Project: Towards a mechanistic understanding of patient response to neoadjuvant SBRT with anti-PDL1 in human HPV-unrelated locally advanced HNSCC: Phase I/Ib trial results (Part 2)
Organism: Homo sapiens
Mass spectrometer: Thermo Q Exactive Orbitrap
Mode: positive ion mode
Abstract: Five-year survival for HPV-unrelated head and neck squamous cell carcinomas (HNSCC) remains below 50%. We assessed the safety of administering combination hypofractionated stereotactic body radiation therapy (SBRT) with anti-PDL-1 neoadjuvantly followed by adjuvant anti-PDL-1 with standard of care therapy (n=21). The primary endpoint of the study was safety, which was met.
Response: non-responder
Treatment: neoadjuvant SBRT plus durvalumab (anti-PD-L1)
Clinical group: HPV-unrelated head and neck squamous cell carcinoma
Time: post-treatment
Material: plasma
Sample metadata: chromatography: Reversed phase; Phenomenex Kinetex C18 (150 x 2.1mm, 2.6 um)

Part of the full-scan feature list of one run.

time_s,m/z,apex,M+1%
210,336.326,4.7e4,24
210,133.530,3.0e3,-
210,137.107,2.3e3,-
210,213.142,1.7e3,-
210,246.040,1.3e3,-
210,369.351,2.4e4,-
210,147.977,2.1e4,-
210,104.107,1.9e4,-
210,113.017,6.3e3,-
210,252.195,3.1e3,-
210,231.251,2.7e3,-
210,229.199,2.5e3,-
210,132.102,2.4e3,-
210,252.174,2.2e3,-
210,831.571,2.1e3,-
210,125.084,1.9e3,-
210,228.232,1.9e3,-
210,202.159,1.5e3,-
211,311.313,1.7e3,-
211,172.133,1.5e3,-
211,115.095,1.5e3,-
212,84.057,7.5e3,-
212,120.025,3.3e3,-
212,438.378,2.1e3,-
212,145.030,1.8e3,-
213,112.021,2.7e3,-
213,370.355,7.7e3,-
213,112.519,2.1e3,-
213,109.522,1.8e3,-
214,171.100,2.9e4,-
214,798.539,5.4e3,44
214,240.232,3.0e3,-
214,343.286,2.4e3,-
214,70.048,2.4e3,-
214,214.180,2.4e3,-
214,140.996,2.3e3,-
214,745.592,2.0e3,-
214,135.117,1.9e3,-
214,230.140,1.6e3,-
214,214.253,1.5e3,-
214,136.022,2.0e4,11
214,213.146,1.0e4,-
214,158.154,6.3e3,-
214,200.070,4.7e3,-
214,157.988,3.0e3,-
214,282.168,2.8e3,-
214,795.069,2.8e3,-
214,770.603,2.6e3,-
214,797.084,2.0e3,-
214,792.553,1.9e3,-
214,129.102,1.5e3,-
214,79.021,1.5e3,-
214,543.325,1.4e3,-
215,233.110,5.7e3,-
215,256.263,2.0e3,-
215,784.076,1.8e3,-
215,139.050,1.7e3,-
215,182.018,1.7e3,-
215,226.159,1.7e3,-
215,158.986,1.6e3,-
215,136.062,3.4e3,-
215,98.961,2.1e3,-
215,195.993,2.0e3,-
215,743.574,1.6e3,-
216,862.625,4.3e3,-
216,226.035,2.4e3,-
216,172.169,2.2e3,-
216,884.606,2.2e3,-
216,340.348,2.2e3,-
216,364.357,2.1e3,-
216,112.112,1.6e3,-
216,167.101,1.6e3,-
216,187.071,1.5e3,-
216,179.093,4.2e4,10
216,215.983,1.2e4,-
216,135.067,5.5e3,-
216,160.074,5.0e3,-
216,127.086,4.8e3,-
216,766.537,4.4e3,-
216,118.050,2.6e3,-
216,797.587,2.4e3,-
216,169.133,1.8e3,-
216,750.542,1.8e3,-
216,167.999,1.6e3,-
217,88.112,4.8e4,-
217,102.068,4.5e3,-
217,91.006,1.5e3,-
217,172.133,1.3e3,-
217,81.045,1.4e5,4
217,113.071,1.0e5,6
217,140.082,9.9e4,6
217,100.063,5.6e4,-
217,163.098,4.3e4,-
217,95.060,3.5e4,-
217,122.071,3.1e4,-
217,98.071,2.6e4,-
217,138.066,2.6e4,-
217,136.087,2.3e4,-
217,125.090,2.3e4,-
217,102.066,1.8e4,-
217,124.051,1.7e4,-
217,71.060,1.7e4,-
217,161.082,1.4e4,-
217,110.071,1.1e4,-
217,120.055,1.1e4,-
217,84.057,1.1e4,-
217,152.082,1.0e4,-
217,149.082,9.2e3,-
217,108.056,8.6e3,-
217,175.098,8.1e3,-
217,137.082,7.7e3,-
217,148.087,7.7e3,-
217,72.044,7.2e3,-
217,96.055,6.7e3,-
217,85.076,6.5e3,-
217,154.097,6.4e3,-
217,200.093,5.9e3,-
217,109.076,5.7e3,-
217,135.079,5.6e3,-
217,121.063,5.6e3,-
217,75.055,5.5e3,-
217,177.077,5.4e3,-
217,147.066,5.3e3,-
217,135.084,5.0e3,-
217,150.066,5.0e3,-
217,76.039,4.9e3,-
217,202.109,4.7e3,-
217,143.118,4.3e3,-
217,132.035,3.8e3,-
217,107.060,3.5e3,-
217,177.113,3.2e3,-
217,150.103,3.1e3,-
217,197.103,2.9e3,-
217,129.066,2.7e3,-
217,112.087,2.6e3,-
217,86.060,2.4e3,-
217,139.087,1.9e3,-
217,149.095,1.6e3,-
217,178.159,1.4e3,-
217,706.538,1.4e3,-
218,99.055,4.8e4,-
218,117.066,8.2e3,-
218,226.216,3.8e3,-
218,219.976,2.8e3,-
218,107.070,1.9e3,-
218,144.102,2.7e3,-
218,120.102,1.8e3,-
219,808.076,3.1e3,-
219,176.953,2.7e3,-
219,215.089,2.0e3,-
219,133.033,1.9e3,-
219,536.165,3.1e4,38
219,610.184,2.9e4,52
219,557.094,1.7e4,55
219,281.165,1.2e4,-
219,240.121,6.6e3,-
219,768.552,5.4e3,-
219,740.521,5.1e3,-
219,225.196,4.2e3,-
219,727.564,3.4e3,-
219,140.991,3.3e3,-
219,767.541,3.1e3,-
219,757.622,2.9e3,-
219,814.687,2.9e3,-
219,771.069,2.8e3,78
219,812.672,2.6e3,-
219,742.572,2.5e3,-
219,745.592,2.4e3,-
219,541.120,2.1e3,-
219,856.581,2.0e3,-
219,218.978,1.9e3,-
220,217.979,7.0e3,-
220,796.582,5.1e3,-
220,199.180,4.0e3,-
220,814.624,3.1e3,-
220,137.107,3.0e3,-
220,793.592,2.9e3,-
220,125.107,2.9e3,-
220,748.527,2.8e3,-
220,774.541,2.7e3,-
220,825.559,2.5e3,-
220,797.622,2.5e3,-
220,225.138,2.4e3,-
220,790.621,2.4e3,-
220,604.311,2.4e3,-
220,140.107,2.3e3,-
220,810.537,2.1e3,-
220,751.573,1.9e3,-
220,791.539,1.5e3,-
220,767.069,1.4e3,-
220,753.053,3.2e3,88
221,762.504,2.8e3,-
221,125.084,2.7e3,-
221,126.103,1.7e3,-
221,214.180,1.3e3,-
221,81.045,8.8e4,4
221,140.082,6.1e4,-
221,99.055,2.7e4,-
221,104.107,2.3e4,-
221,136.087,1.7e4,-
221,98.071,1.5e4,-
221,217.105,1.0e4,-
221,149.082,8.7e3,-
221,71.060,6.8e3,-
221,120.055,5.8e3,-
221,138.103,4.3e3,-
221,770.567,4.2e3,-
221,85.076,3.5e3,-
221,132.102,2.3e3,-
221,93.057,2.2e3,-
221,258.817,2.1e3,-
221,482.404,2.1e3,-
221,98.096,1.9e3,-
221,162.102,1.6e3,-
221,833.649,1.5e3,-
222,121.974,9.9e4,2
222,140.904,1.6e4,-
222,185.115,1.5e4,-
222,179.933,1.2e4,-
222,88.068,1.1e4,-
222,236.998,1.1e4,-
222,840.525,9.2e3,42
222,163.001,8.3e3,-
222,173.079,8.0e3,-
222,866.540,5.5e3,-
222,867.544,5.3e3,56
222,796.075,4.9e3,-
222,200.859,4.2e3,-
222,130.095,4.0e3,-
222,864.523,4.0e3,75
222,164.998,3.5e3,-
222,106.001,3.4e3,-
222,790.535,3.1e3,-
222,258.980,3.0e3,-
222,261.131,3.0e3,-
222,73.076,2.6e3,-
222,151.123,2.5e3,-
222,184.112,2.1e3,-
222,880.478,1.8e3,-
222,585.270,9.6e4,43
222,838.510,1.4e4,42
222,299.138,1.2e4,-
222,607.252,9.9e3,47
222,584.262,9.9e3,-
222,354.285,6.4e3,-
222,256.820,6.1e3,-
222,795.068,5.1e3,-
222,192.138,3.2e3,-
222,617.475,2.9e3,-
222,314.779,2.4e3,-
222,906.495,2.3e3,-
222,908.510,1.9e3,-
223,244.960,2.7e3,-
223,629.234,2.9e4,36
223,198.862,1.1e4,-
223,181.930,8.1e3,-
223,165.925,7.6e3,-
223,139.915,6.8e3,-
223,306.819,6.8e3,-
223,116.143,6.2e3,-
223,651.215,4.3e3,-
223,223.884,3.9e3,-
223,189.962,3.4e3,-
223,278.824,3.1e3,-
223,132.987,1.9e3,-
224,102.128,3.6e5,6
224,80.948,3.0e5,-
224,103.955,2.8e5,2
224,74.096,2.5e5,4
224,88.112,1.1e5,5
224,82.945,9.2e4,-
224,226.951,8.6e4,-
224,216.923,6.8e4,-
224,247.166,5.3e4,16
224,107.967,3.7e4,-
224,86.096,3.3e4,-
224,123.971,3.1e4,-
224,96.922,3.0e4,-
224,148.935,2.6e4,-
224,138.906,2.6e4,-
224,218.920,2.3e4,-
224,121.966,2.2e4,-
224,148.993,1.9e4,-
224,88.076,1.8e4,-
224,206.894,1.7e4,-
224,158.998,1.5e4,-
224,130.159,1.4e4,-
224,118.122,1.4e4,-
224,231.928,1.4e4,-
224,194.118,1.3e4,-
224,196.865,1.2e4,-
224,184.889,1.1e4,-
224,208.891,1.1e4,-
224,98.919,9.8e3,-
224,262.180,9.6e3,-
224,176.143,9.0e3,-
224,150.932,8.5e3,-
224,190.902,8.4e3,-
224,232.897,7.6e3,-
224,116.082,7.3e3,-
224,111.092,7.2e3,-
224,160.996,6.7e3,-
224,352.897,6.5e3,-
224,274.881,6.5e3,-
224,137.096,6.3e3,-
224,248.056,6.0e3,-
224,250.177,5.7e3,-
224,362.926,5.5e3,-
224,141.102,5.5e3,-
224,171.943,4.9e3,-
224,308.816,4.6e3,-
224,258.889,4.2e3,-
224,242.847,3.8e3,-
224,167.923,3.6e3,-
224,137.948,3.5e3,-
224,204.934,3.3e3,-
224,264.852,3.1e3,-
224,163.907,3.0e3,-
224,248.860,2.8e3,-
224,276.878,2.7e3,-
224,342.869,2.6e3,-
224,222.868,2.4e3,-
224,299.110,2.4e3,-
224,213.141,2.4e3,-
224,744.554,2.4e3,-
224,162.128,2.2e3,-
224,890.540,2.2e3,-
224,235.180,2.2e3,-
224,233.913,2.0e3,-
224,90.977,2.7e5,1
224,89.068,1.6e5,5
224,69.045,1.2e5,3
224,132.003,1.1e5,3
224,158.964,1.1e5,-
224,153.139,9.1e4,8
224,150.128,4.9e4,11
224,203.933,2.9e4,-
224,162.907,2.7e4,-
224,122.096,2.5e4,10
224,136.112,1.7e4,-
224,242.925,1.3e4,-
224,165.113,1.1e4,-
224,848.537,1.1e4,36
224,199.990,1.1e4,-
224,294.939,1.0e4,-
224,128.143,9.2e3,-
224,79.990,7.8e3,-
224,110.071,7.7e3,-
224,108.081,7.4e3,-
224,243.941,6.8e3,-
224,174.938,6.8e3,-
224,220.865,6.3e3,-
224,171.185,6.2e3,-
224,123.941,5.6e3,-
224,65.019,4.9e3,-
224,135.003,4.7e3,-
224,234.894,4.6e3,-
224,90.091,4.4e3,-
224,112.896,4.0e3,-
224,252.195,4.0e3,-
224,230.894,3.9e3,-
224,129.102,3.7e3,-
224,174.128,3.5e3,-
224,78.031,3.0e3,-
224,144.113,2.6e3,-
224,190.957,2.5e3,-
224,226.159,1.7e3,-
225,780.551,1.6e5,49
225,304.300,8.3e4,24
225,140.068,8.0e4,-
225,230.248,7.1e4,12
225,332.331,3.4e4,-
225,258.279,3.2e4,-
225,725.556,2.6e4,53
225,832.582,2.3e4,-
225,194.154,2.0e4,10
225,173.201,1.9e4,-
225,804.551,1.9e4,-
225,94.065,1.5e4,-
225,834.598,1.4e4,41
225,184.169,1.2e4,-
225,227.154,9.2e3,-
225,542.321,8.9e3,-
225,214.253,8.1e3,-
225,298.347,7.5e3,-
225,723.541,7.3e3,-
225,274.273,6.8e3,-
225,850.551,6.7e3,46
225,788.555,5.5e3,-
225,753.588,5.4e3,-
225,757.556,4.9e3,-
225,778.535,4.7e3,-
225,754.535,4.6e3,-
225,178.881,3.8e3,-
225,504.305,3.5e3,-
225,876.568,2.9e3,-
225,837.618,2.5e3,-
225,785.085,2.3e3,-
225,771.573,2.1e3,-
226,145.170,1.4e5,-
